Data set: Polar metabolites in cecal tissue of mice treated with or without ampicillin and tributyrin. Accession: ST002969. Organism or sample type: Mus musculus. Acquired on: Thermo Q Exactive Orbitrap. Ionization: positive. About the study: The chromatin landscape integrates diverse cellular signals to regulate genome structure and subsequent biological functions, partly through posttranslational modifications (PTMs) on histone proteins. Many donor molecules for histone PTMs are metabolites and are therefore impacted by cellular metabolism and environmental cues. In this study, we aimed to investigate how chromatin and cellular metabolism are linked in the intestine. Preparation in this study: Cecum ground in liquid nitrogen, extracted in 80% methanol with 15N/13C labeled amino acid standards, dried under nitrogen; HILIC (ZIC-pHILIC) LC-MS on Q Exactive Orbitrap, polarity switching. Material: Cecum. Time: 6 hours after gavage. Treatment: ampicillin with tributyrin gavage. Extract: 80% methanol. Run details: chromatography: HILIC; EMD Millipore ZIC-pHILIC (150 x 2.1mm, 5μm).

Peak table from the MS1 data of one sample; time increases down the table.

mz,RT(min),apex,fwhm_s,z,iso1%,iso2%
397.415,5.01,7.3e4,25,1,35,-
187.097,5.01,7.3e4,16,-,-,-
243.098,5.01,7.1e4,13,-,-,-
154.097,5.01,6.8e4,15,-,-,-
117.054,5.01,6.4e4,13,-,-,-
87.055,5.01,6.1e4,25,-,-,-
168.102,5.01,5.8e4,16,-,-,-
814.687,5.01,3.5e5,44,1,32,-
718.537,5.01,2.3e5,47,1,56,-
654.331,5.01,2.0e5,75,1,46,-
770.604,5.01,1.6e5,35,-,-,-
763.594,5.01,1.5e5,42,-,-,-
774.599,5.01,1.5e5,44,-,-,-
754.571,5.01,1.2e5,38,-,-,-
780.588,5.01,1.2e5,18,-,-,-
740.522,5.01,1.2e5,49,-,-,-
764.522,5.01,1.2e5,42,1,34,-
839.634,5.01,1.1e5,47,1,59,-
767.577,5.01,1.1e5,42,-,-,-
772.620,5.01,1.1e5,45,1,56,-
818.592,5.01,9.4e4,25,-,-,-
870.694,5.01,7.2e4,35,-,-,-
714.506,5.01,6.9e4,45,-,-,-
771.571,5.01,6.1e4,42,-,-,-
813.620,5.04,2.6e5,45,-,-,-
716.521,5.04,1.7e5,35,-,-,-
745.592,5.04,1.6e5,45,-,-,-
747.608,5.04,1.5e5,45,-,-,-
730.573,5.04,1.4e5,47,-,-,-
726.541,5.04,1.3e5,49,1,55,-
776.557,5.04,1.1e5,44,-,-,-
833.587,5.04,7.9e4,29,-,-,-
718.572,5.04,7.9e4,9,-,-,-
288.217,5.07,1.4e5,22,-,-,-
158.098,5.07,1.2e5,15,-,-,-
766.537,5.07,1.5e5,42,1,46,-
770.566,5.07,1.1e5,44,-,-,-
769.593,5.07,1.0e5,45,-,-,-
508.239,5.07,9.6e4,18,-,-,-
846.621,5.07,9.2e4,18,-,-,-
